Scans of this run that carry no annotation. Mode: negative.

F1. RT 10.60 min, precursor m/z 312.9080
78.0481/0.14
78.0538/0.11
78.0602/0.24
78.0646/0.11
78.0717/0.16
78.0808/0.31
78.0895/0.13
78.0944/0.12
121.9659/0.23
121.9778/0.10
121.9886/0.22
121.9961/0.13
122.0048/0.31
213.0880/0.12
213.1116/0.10
214.9137/0.19
258.9211/0.68
276.9321/1.00

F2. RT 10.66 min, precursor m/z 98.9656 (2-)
78.0475/0.31
78.0626/0.75
78.0722/1.00
78.0803/0.24
78.0854/0.78
78.0930/0.23
78.0977/0.22
87.3291/0.22
102.0322/0.19
108.6542/0.14
109.7765/0.24
109.7843/0.39
109.7928/0.17
116.9068/0.17

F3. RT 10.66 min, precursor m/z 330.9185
78.0575/0.19
78.0623/0.43
78.0693/0.18
78.0742/0.48
78.0830/0.45
78.0972/0.15
121.9549/0.17
121.9630/0.16
121.9742/0.32
121.9778/0.30
121.9856/0.45
121.9967/0.31
122.0143/0.42
181.0461/0.16
214.8447/0.15
214.9133/0.26
258.9215/0.64
276.9318/1.00

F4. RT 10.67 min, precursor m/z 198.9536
78.0511/0.07
78.0583/0.22
78.0638/0.08
78.0717/0.31
78.0811/0.22
78.0867/0.10
78.0915/0.09
78.0960/0.09
109.1140/0.09
121.9458/0.08
121.9606/0.18
121.9709/0.10
121.9851/0.41
122.0048/0.23
122.0150/0.09
122.0337/0.10
180.9427/0.11
198.9540/1.00

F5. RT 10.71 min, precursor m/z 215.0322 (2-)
78.0347/0.19
78.0482/0.32
78.0560/0.27
78.0603/0.87
78.0739/0.32
78.0791/0.31
78.0846/0.64
78.0892/0.27
78.0945/0.31
109.5853/0.25
121.9485/0.20
121.9620/0.68
121.9727/0.22
121.9782/0.22
121.9866/1.00
122.0082/0.80
122.0282/0.33
127.8148/0.22

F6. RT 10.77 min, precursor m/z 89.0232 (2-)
53.5886/0.11
69.1821/0.12
78.0459/0.13
78.0503/0.13
78.0558/0.17
78.0612/0.57
78.0719/0.60
78.0852/0.57
78.0933/0.21
78.0977/0.10
78.1005/0.13
89.0233/1.00
94.9543/0.12
109.5427/0.13

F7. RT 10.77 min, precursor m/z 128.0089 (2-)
78.0280/0.20
78.0450/0.25
78.0566/0.57
78.0628/0.38
78.0674/0.35
78.0686/0.28
78.0739/0.42
78.0829/1.00
78.0957/0.31
94.7033/0.24
109.2963/0.19
121.9545/0.50
121.9682/0.61
121.9770/0.47
121.9895/0.97
122.0058/0.85
122.0323/0.35
128.0096/0.49

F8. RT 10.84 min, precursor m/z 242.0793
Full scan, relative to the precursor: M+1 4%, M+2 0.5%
78.0481/0.01
78.0597/0.03
78.0726/0.02
78.0765/0.02
78.0823/0.03
78.0915/0.01
78.9580/0.92
96.9685/0.02
121.9639/0.03
121.9859/0.04
121.9958/0.01
122.0076/0.03
122.0242/0.01
152.9950/0.18
168.0078/0.01
168.0424/0.57
171.0056/0.06
242.0798/1.00

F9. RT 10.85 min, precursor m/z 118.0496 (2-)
72.0081/0.36
74.0237/1.00
78.0500/0.11
78.0581/0.16
78.0636/0.14
78.0724/0.30
78.0836/0.31
78.0948/0.13
109.4229/0.07
109.4299/0.09
118.0497/0.17
121.9416/0.07
121.9578/0.12
121.9684/0.29
121.9845/0.29
121.9950/0.13
122.0063/0.27
122.0269/0.07

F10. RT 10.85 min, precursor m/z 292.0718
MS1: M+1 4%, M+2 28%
78.0471/0.02
78.0566/0.04
78.0620/0.03
78.0667/0.03
78.0726/0.04
78.0798/0.04
78.0855/0.01
78.0928/0.03
78.9580/0.32
121.9586/0.04
121.9688/0.03
121.9786/0.04
121.9898/0.05
122.0037/0.04
122.0294/0.02
152.9949/0.03
168.0426/0.07
242.0799/1.00

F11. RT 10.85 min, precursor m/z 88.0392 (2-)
52.3103/0.12
74.0651/0.11
77.5609/0.13
78.0471/0.14
78.0575/0.27
78.0629/0.61
78.0730/0.86
78.0806/0.20
78.0860/0.61
78.0941/0.16
78.0984/0.19
88.0395/1.00
93.8166/0.20
94.6043/0.15
109.1406/0.25

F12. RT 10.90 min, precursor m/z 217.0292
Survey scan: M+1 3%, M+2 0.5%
78.0514/0.34
78.0572/0.32
78.0628/0.70
78.0773/0.54
78.0829/0.87
78.0911/0.34
78.0957/0.25
109.8618/0.19
109.8896/0.23
109.9067/0.20
121.9458/0.34
121.9572/0.30
121.9678/0.84
121.9900/1.00
122.0081/0.84
122.0234/0.33
122.0328/0.36
217.0306/0.30

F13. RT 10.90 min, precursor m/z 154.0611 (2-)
67.0290/0.05
72.0081/0.07
78.0635/0.05
78.0671/0.04
78.0697/0.04
78.0752/0.05
78.0842/0.09
80.0371/0.07
81.0446/0.06
93.0448/0.44
108.0554/0.06
110.0713/0.13
121.9661/0.09
121.9887/0.10
122.0071/0.07
136.0509/0.07
137.0348/0.36
154.0614/1.00

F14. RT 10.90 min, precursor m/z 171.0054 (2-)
78.0525/0.01
78.0595/0.03
78.0649/0.02
78.0717/0.04
78.0815/0.02
78.0870/0.03
78.0912/0.01
78.0962/0.02
78.9580/1.00
96.9593/0.05
96.9686/0.06
109.4588/0.02
121.9453/0.01
121.9676/0.05
121.9932/0.05
122.0112/0.04
171.0080/0.18
180.9313/0.02

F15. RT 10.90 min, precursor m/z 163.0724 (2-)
72.0332/0.04
75.0117/0.05
78.0645/0.02
78.0739/0.03
78.0851/0.03
86.0445/0.04
87.0523/0.05
100.0556/0.33
116.0504/0.02
116.0633/0.04
118.0792/0.10
121.9673/0.04
121.9842/0.02
121.9950/0.03
122.0051/0.03
145.0493/0.25
145.0620/0.05
163.0727/1.00

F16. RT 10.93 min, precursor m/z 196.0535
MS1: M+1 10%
75.0080/0.51
76.0109/0.23
78.0496/0.16
78.0632/0.38
78.0716/0.38
78.0833/0.35
78.0886/0.19
79.9562/0.24
121.9423/0.16
121.9696/0.35
121.9861/0.57
121.9968/0.21
122.0087/0.35
128.0665/0.14
130.0220/0.17
152.9929/0.21
178.0437/0.37
196.0511/1.00

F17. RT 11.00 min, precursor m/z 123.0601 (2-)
65.7276/0.16
75.0116/0.32
77.0275/1.00
78.0460/0.20
78.0517/0.30
78.0612/0.80
78.0708/0.58
78.0761/0.45
78.0800/0.30
78.0835/0.76
78.0885/0.34
78.0948/0.31
78.1131/0.17
80.2539/0.18
93.8181/0.17
109.9134/0.22
128.2388/0.19

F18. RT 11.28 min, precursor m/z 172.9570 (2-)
76.9689/0.05
78.0520/0.03
78.0602/0.07
78.0656/0.04
78.0743/0.04
78.0788/0.08
78.0855/0.05
78.0899/0.04
121.9439/0.03
121.9610/0.05
121.9716/0.05
121.9888/0.10
121.9971/0.05
122.0100/0.08
122.0196/0.04
122.0298/0.03
154.9465/1.00
172.9573/0.15

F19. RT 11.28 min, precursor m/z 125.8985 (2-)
78.0385/0.05
78.0527/0.06
78.0607/0.21
78.0695/0.08
78.0746/0.09
78.0800/0.15
78.0857/0.11
78.0913/0.05
78.0963/0.06
109.3476/0.06
109.3548/0.09
121.9422/0.06
121.9525/0.05
121.9684/0.19
121.9843/0.21
122.0059/0.21
122.0278/0.05
125.8988/1.00

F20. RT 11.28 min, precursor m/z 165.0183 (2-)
78.0525/0.06
78.0610/0.15
78.0666/0.12
78.0754/0.16
78.0797/0.11
78.0869/0.13
78.0914/0.08
93.8159/0.06
109.0709/0.08
109.0784/0.05
121.0285/1.00
121.9542/0.10
121.9703/0.11
121.9873/0.23
121.9974/0.09
122.0097/0.18
127.2256/0.05
165.0184/0.10

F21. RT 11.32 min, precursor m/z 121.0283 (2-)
76.5213/0.15
77.9710/0.15
78.0518/0.27
78.0604/0.94
78.0660/0.18
78.0705/0.72
78.0757/0.25
78.0833/1.00
78.0954/0.43
93.8107/0.18
94.9868/0.15
104.9339/0.16
109.5718/0.19
109.5800/0.25
121.0286/0.43
127.8074/0.31
127.8179/0.20

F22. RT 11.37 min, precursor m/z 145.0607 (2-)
78.0481/0.44
78.0609/0.89
78.0647/0.37
78.0723/0.74
78.0778/0.37
78.0821/0.72
78.0878/0.67
78.0966/0.30
121.9438/0.41
121.9678/0.85
121.9759/0.27
121.9814/0.36
121.9916/0.98
122.0113/1.00
122.0206/0.28
127.0502/0.51
128.0341/0.41
145.0610/0.41

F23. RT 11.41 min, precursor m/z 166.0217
78.0502/0.06
78.0602/0.14
78.0654/0.06
78.0709/0.10
78.0761/0.07
78.0843/0.18
78.0886/0.04
78.0967/0.06
79.9563/1.00
94.8667/0.05
121.0283/0.10
121.9445/0.05
121.9642/0.14
121.9754/0.05
121.9847/0.14
121.9954/0.10
122.0112/0.18
122.0316/0.63

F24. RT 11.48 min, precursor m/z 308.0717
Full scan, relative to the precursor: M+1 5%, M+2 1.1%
74.0235/0.19
78.0467/0.20
78.0589/0.39
78.0759/0.37
78.0824/0.33
121.9571/0.22
121.9826/0.40
122.0009/0.41
128.0344/0.69
143.0452/1.00
162.0021/0.33
179.0457/0.26
210.0893/0.34
212.2213/0.31
254.0782/0.31
272.0889/0.41
274.0937/0.23
308.0742/0.99

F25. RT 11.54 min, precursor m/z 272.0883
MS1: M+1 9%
74.0236/0.11
78.0508/0.07
78.0605/0.16
78.0718/0.18
78.0787/0.08
78.0841/0.19
99.0551/0.12
121.9697/0.12
121.9899/0.25
122.0040/0.10
122.0145/0.06
128.0346/0.54
143.0453/1.00
179.0451/0.16
210.0885/0.20
212.8398/0.10
254.0783/0.09
272.0886/0.14

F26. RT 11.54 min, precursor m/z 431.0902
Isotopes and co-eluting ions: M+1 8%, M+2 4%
78.0571/0.16
78.0625/0.08
78.0687/0.20
78.0746/0.14
78.0835/0.28
78.0923/0.08
79.9561/0.35
94.8840/0.07
121.9656/0.26
121.9885/0.38
122.0057/0.21
124.0065/0.58
128.0340/0.07
143.0461/0.13
210.8279/0.32
254.0786/0.08
272.0901/0.09
306.0765/1.00

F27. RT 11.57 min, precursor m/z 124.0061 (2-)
78.0482/0.03
78.0544/0.02
78.0591/0.07
78.0717/0.05
78.0756/0.02
78.0810/0.07
78.0893/0.03
78.0948/0.03
79.9563/1.00
109.7556/0.02
121.9381/0.02
121.9604/0.06
121.9847/0.08
122.0010/0.05
122.0125/0.03
122.0291/0.02
124.0064/0.83
128.0164/0.02

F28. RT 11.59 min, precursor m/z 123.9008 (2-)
64.9693/0.01
78.0261/0.01
78.0511/0.01
78.0633/0.02
78.0751/0.02
78.0838/0.03
78.0985/0.01
79.9563/1.00
80.9642/0.01
106.9800/0.02
121.9461/0.01
121.9704/0.02
121.9828/0.02
121.9936/0.03
122.0107/0.04
123.9010/0.12

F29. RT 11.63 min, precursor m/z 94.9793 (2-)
76.9690/1.00
78.0588/0.02
78.0642/0.01
78.0720/0.03
78.0833/0.03
78.0936/0.01
94.9795/0.62

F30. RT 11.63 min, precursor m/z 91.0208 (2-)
53.7048/0.03
59.9662/0.14
68.1244/0.02
74.9897/0.66
75.9610/0.06
78.0456/0.04
78.0594/0.11
78.0682/0.08
78.0739/0.06
78.0802/0.07
78.0857/0.07
78.0919/0.03
78.0959/0.03
91.0209/0.08
93.0003/1.00
94.9385/0.03
109.5228/0.03
109.5309/0.02

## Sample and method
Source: Mus musculus
Mass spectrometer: Thermo Q Exactive HF hybrid Orbitrap
Treatment: vehicle (control)
Material: cultured cells
This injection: chromatography: HILIC; SeQuant ZIC- pHILIC (150 x 2.1mm, 5um); vehicle: Vehicle
Title: Targeting Pancreatic Cancer Metabolic Dependencies through Glutamine Antagonism.
